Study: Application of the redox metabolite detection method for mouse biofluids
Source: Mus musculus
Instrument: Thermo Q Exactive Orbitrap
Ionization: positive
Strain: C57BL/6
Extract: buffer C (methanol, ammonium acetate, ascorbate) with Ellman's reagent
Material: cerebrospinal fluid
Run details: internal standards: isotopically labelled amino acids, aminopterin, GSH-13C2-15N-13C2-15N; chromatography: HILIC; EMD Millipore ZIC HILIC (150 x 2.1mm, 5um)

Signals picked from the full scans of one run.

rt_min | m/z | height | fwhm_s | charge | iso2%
4.25 | 182.009 | 2.2e4 | 29 | - | -
4.28 | 186.185 | 4.6e4 | 16 | - | -
4.28 | 91.054 | 3.1e4 | 23 | - | -
4.30 | 109.101 | 2.7e4 | 48 | - | -
4.30 | 75.093 | 1.9e4 | 12 | - | -
4.33 | 413.788 | 7.5e4 | 12 | - | -
4.33 | 139.075 | 3.4e4 | 73 | - | -
4.33 | 90.108 | 2.9e4 | 29 | - | -
4.33 | 123.080 | 2.4e4 | 9 | - | -
4.33 | 91.769 | 2.1e4 | 12 | - | -
4.35 | 369.351 | 3.8e4 | 45 | - | -
4.37 | 414.223 | 9.4e4 | 20 | - | -
4.37 | 813.973 | 9.4e4 | 29 | - | -
4.37 | 89.997 | 8.7e4 | 31 | - | -
4.37 | 180.110 | 3.0e4 | 37 | - | -
4.37 | 103.751 | 2.7e4 | 12 | - | -
4.37 | 90.107 | 2.5e4 | 19 | - | -
4.37 | 131.085 | 2.4e4 | 31 | - | -
4.37 | 275.163 | 2.4e4 | 12 | - | -
4.37 | 103.625 | 2.3e4 | 15 | - | -
4.37 | 183.138 | 1.7e4 | 19 | - | -
4.40 | 89.995 | 6.6e4 | 31 | - | -
4.40 | 280.104 | 3.2e4 | 82 | - | -
4.40 | 96.044 | 3.1e4 | 9 | - | -
4.40 | 122.096 | 2.5e4 | 41 | - | -
4.40 | 159.100 | 1.9e4 | 12 | - | -
4.40 | 158.173 | 1.9e4 | 12 | - | -
4.40 | 135.044 | 1.6e4 | 12 | - | -
4.42 | 869.941 | 5.2e4 | 53 | - | -
4.42 | 445.034 | 4.0e4 | 35 | - | -
4.42 | 612.180 | 3.3e4 | 67 | - | -
4.42 | 188.129 | 3.3e4 | 42 | - | -
4.42 | 233.174 | 3.3e4 | 28 | - | -
4.42 | 405.300 | 2.5e4 | 26 | - | -
4.45 | 335.006 | 4.3e4 | 9 | - | -
4.45 | 335.032 | 4.2e4 | 25 | - | -
4.45 | 103.955 | 3.0e4 | 88 | - | -
4.45 | 197.154 | 3.0e4 | 29 | - | -
4.45 | 125.096 | 2.9e4 | 20 | - | -
4.45 | 332.999 | 2.8e4 | 70 | - | -
4.45 | 200.055 | 2.8e4 | 7 | - | -
4.45 | 181.122 | 2.0e4 | 12 | - | -
4.45 | 187.096 | 1.8e4 | 9 | - | -
4.47 | 284.294 | 3.4e4 | 13 | - | -
4.47 | 227.175 | 3.0e4 | 37 | - | -
4.47 | 115.123 | 2.9e4 | 31 | - | -
4.47 | 319.020 | 2.8e4 | 12 | - | -
4.47 | 158.117 | 2.4e4 | 16 | - | -
4.47 | 127.075 | 2.1e4 | 7 | - | -
4.50 | 124.039 | 5.9e4 | 38 | - | -
4.50 | 112.039 | 2.8e4 | 15 | - | -
4.50 | 142.086 | 2.3e4 | 28 | - | -
4.50 | 336.023 | 2.2e4 | 7 | - | -
4.52 | 139.050 | 9.3e4 | 21 | - | -
4.52 | 367.005 | 7.8e4 | 22 | - | -
4.52 | 403.305 | 7.3e4 | 199 | - | -
4.52 | 199.983 | 7.1e4 | 10 | - | -
4.52 | 352.989 | 6.0e4 | 12 | - | -
4.52 | 473.320 | 5.8e4 | 13 | - | -
4.52 | 459.974 | 5.2e4 | 106 | - | -
4.52 | 476.321 | 5.2e4 | 56 | - | -
4.52 | 355.284 | 4.6e4 | 68 | - | -
4.52 | 215.102 | 4.5e4 | 26 | - | -
4.52 | 820.737 | 4.4e4 | 57 | - | -
4.52 | 150.027 | 4.1e4 | 303 | - | -
4.52 | 184.097 | 3.9e4 | 13 | - | -
4.52 | 362.211 | 3.6e4 | 66 | - | -
4.52 | 319.284 | 3.3e4 | 43 | - | -
4.52 | 271.092 | 3.2e4 | 15 | - | -
4.52 | 834.752 | 2.7e4 | 28 | - | -
4.52 | 90.091 | 2.4e4 | 44 | - | -
4.52 | 203.091 | 2.2e4 | 7 | - | -
4.52 | 123.080 | 1.8e4 | 6 | - | -
4.55 | 903.819 | 8.6e4 | 49 | - | -
4.55 | 202.034 | 7.5e4 | 52 | - | -
4.55 | 202.107 | 7.2e4 | 16 | - | -
4.55 | 90.548 | 6.9e4 | 52 | - | -
4.55 | 848.768 | 5.3e4 | 83 | - | -
4.55 | 588.446 | 5.0e4 | 54 | - | -
4.55 | 425.287 | 4.4e4 | 89 | - | -
4.55 | 221.110 | 3.8e4 | 31 | - | -
4.55 | 824.767 | 3.6e4 | 78 | - | -
4.55 | 370.431 | 3.5e4 | 60 | - | -
4.55 | 168.011 | 3.3e4 | 18 | - | -
4.55 | 475.318 | 3.3e4 | 13 | - | -
4.55 | 280.162 | 2.7e4 | 29 | - | -
4.55 | 336.104 | 2.4e4 | 19 | - | -
4.55 | 300.201 | 2.4e4 | 16 | - | -
4.55 | 439.380 | 2.4e4 | 7 | - | -
4.55 | 304.205 | 2.1e4 | 24 | - | -
4.55 | 191.128 | 2.0e4 | 23 | - | -
4.57 | 289.055 | 7.7e4 | 15 | - | -
4.57 | 190.050 | 4.1e4 | 211 | - | -
4.57 | 452.394 | 3.3e4 | 108 | - | -
4.57 | 171.076 | 3.1e4 | 19 | - | -
4.57 | 186.076 | 3.1e4 | 23 | - | -
4.57 | 236.059 | 2.4e4 | 18 | - | -
4.57 | 571.460 | 1.9e4 | 15 | - | -
4.57 | 241.133 | 1.9e4 | 13 | - | -
4.59 | 173.092 | 3.1e4 | 22 | - | -
4.59 | 862.783 | 2.7e4 | 40 | - | -
4.59 | 369.351 | 2.5e4 | 13 | - | -
4.59 | 185.117 | 2.3e4 | 15 | - | -
4.59 | 153.127 | 2.2e4 | 18 | - | -
4.59 | 638.570 | 2.0e4 | 13 | - | -
4.59 | 252.159 | 2.0e4 | 7 | - | -
4.59 | 422.383 | 1.9e4 | 10 | - | -
4.62 | 421.959 | 8.8e4 | 44 | - | -
4.62 | 614.482 | 4.2e4 | 191 | - | -
4.62 | 476.004 | 3.8e4 | 34 | - | -
4.62 | 156.065 | 3.7e4 | 19 | - | -
4.62 | 138.055 | 3.6e4 | 26 | - | -
4.62 | 173.119 | 3.4e4 | 31 | - | -
4.62 | 448.976 | 3.2e4 | 24 | - | -
4.62 | 149.013 | 3.1e4 | 9 | - | -
4.62 | 901.803 | 3.0e4 | 47 | - | -
4.62 | 305.302 | 2.6e4 | 22 | - | -
4.62 | 444.404 | 2.3e4 | 26 | - | -
4.62 | 90.659 | 2.0e4 | 18 | - | -
4.64 | 846.904 | 6.6e4 | 24 | - | -
4.64 | 90.546 | 5.4e4 | 54 | - | -
4.64 | 408.368 | 4.0e4 | 159 | - | -
4.64 | 404.235 | 3.7e4 | 106 | - | -
4.64 | 794.720 | 3.6e4 | 68 | - | -
4.64 | 378.357 | 3.6e4 | 109 | - | -
4.64 | 740.674 | 2.6e4 | 21 | - | -
4.64 | 127.075 | 2.2e4 | 9 | - | -
4.64 | 825.771 | 2.2e4 | 15 | - | -
4.67 | 210.133 | 8.0e4 | 19 | - | -
4.67 | 345.086 | 6.9e4 | 29 | - | -
4.67 | 312.362 | 5.3e4 | 94 | - | -
4.67 | 905.833 | 4.8e4 | 81 | - | -
4.67 | 426.209 | 3.5e4 | 53 | - | -
4.67 | 712.643 | 3.4e4 | 56 | - | -
4.67 | 166.072 | 3.4e4 | 19 | - | -
4.67 | 334.337 | 3.1e4 | 109 | - | -
4.67 | 217.107 | 2.9e4 | 29 | - | -
4.67 | 846.751 | 2.5e4 | 10 | - | -
4.67 | 111.055 | 2.4e4 | 15 | - | -
4.67 | 768.705 | 2.2e4 | 19 | - | -
4.69 | 850.783 | 7.3e4 | 52 | 1 | -
4.69 | 822.753 | 6.2e4 | 50 | 1 | -
4.69 | 115.069 | 5.9e4 | 19 | - | -
4.69 | 283.165 | 3.4e4 | 9 | - | -
4.69 | 436.303 | 2.2e4 | 18 | - | -
4.69 | 189.148 | 2.1e4 | 13 | - | -
4.72 | 354.123 | 3.1e4 | 97 | - | -
4.72 | 278.268 | 2.5e4 | 28 | - | -
4.72 | 122.060 | 2.2e4 | 9 | - | -
4.74 | 178.035 | 3.4e4 | 249 | - | -
4.74 | 129.066 | 3.2e4 | 24 | - | -
4.74 | 654.565 | 2.7e4 | 18 | - | -
4.74 | 118.065 | 2.6e4 | 34 | - | -
4.74 | 444.308 | 2.5e4 | 32 | - | -
4.74 | 425.364 | 2.4e4 | 38 | - | -
4.74 | 200.201 | 2.2e4 | 18 | - | -
4.74 | 361.221 | 2.2e4 | 32 | - | -
4.74 | 240.180 | 2.1e4 | 18 | - | -
4.74 | 322.258 | 1.9e4 | 13 | - | -
4.77 | 472.339 | 5.8e4 | 86 | - | -
4.77 | 475.012 | 4.3e4 | 38 | - | -
4.77 | 875.786 | 3.8e4 | 56 | - | -
4.77 | 782.959 | 3.2e4 | 31 | - | -
4.77 | 665.465 | 3.0e4 | 32 | - | -
4.77 | 810.751 | 2.9e4 | 43 | - | -
4.77 | 229.199 | 2.7e4 | 26 | - | -
4.77 | 205.137 | 2.7e4 | 47 | - | -
4.77 | 154.086 | 2.6e4 | 53 | - | -
4.77 | 313.175 | 2.6e4 | 21 | - | -
4.77 | 97.991 | 2.5e4 | 22 | - | -
4.77 | 193.159 | 2.4e4 | 40 | - | -
4.77 | 238.180 | 2.3e4 | 6 | - | -
4.77 | 288.253 | 2.0e4 | 12 | - | -
4.79 | 436.931 | 1.0e5 | 57 | - | -
4.79 | 466.907 | 7.3e4 | 60 | - | -
4.79 | 477.950 | 6.1e4 | 18 | - | -
4.79 | 452.928 | 4.6e4 | 50 | - | -
4.79 | 242.222 | 4.5e4 | 56 | - | -
4.79 | 256.175 | 2.4e4 | 18 | - | -
4.81 | 275.258 | 3.4e4 | 180 | - | -
4.81 | 166.107 | 1.9e4 | 12 | - | -
4.84 | 836.767 | 3.5e4 | 72 | - | -
4.84 | 490.400 | 2.9e4 | 34 | - | -
4.84 | 600.467 | 2.6e4 | 18 | - | -
4.84 | 483.408 | 2.4e4 | 22 | - | -
4.84 | 223.063 | 2.3e4 | 19 | - | -
4.84 | 146.117 | 1.9e4 | 12 | - | -
4.86 | 193.083 | 9.1e4 | 19 | - | -
4.86 | 496.938 | 6.8e4 | 59 | - | -
4.86 | 142.086 | 3.0e4 | 18 | - | -
4.86 | 167.154 | 2.8e4 | 57 | - | -
4.86 | 410.186 | 2.5e4 | 44 | - | -
4.86 | 103.054 | 2.5e4 | 13 | - | -
4.86 | 234.149 | 2.2e4 | 13 | - | -
4.86 | 141.139 | 1.9e4 | 18 | - | -
4.89 | 149.060 | 4.5e4 | 46 | - | -
4.89 | 432.237 | 4.0e4 | 266 | - | -
4.89 | 431.093 | 3.6e4 | 28 | - | -
4.89 | 326.378 | 3.5e4 | 108 | - | -
4.89 | 879.817 | 3.3e4 | 72 | - | -
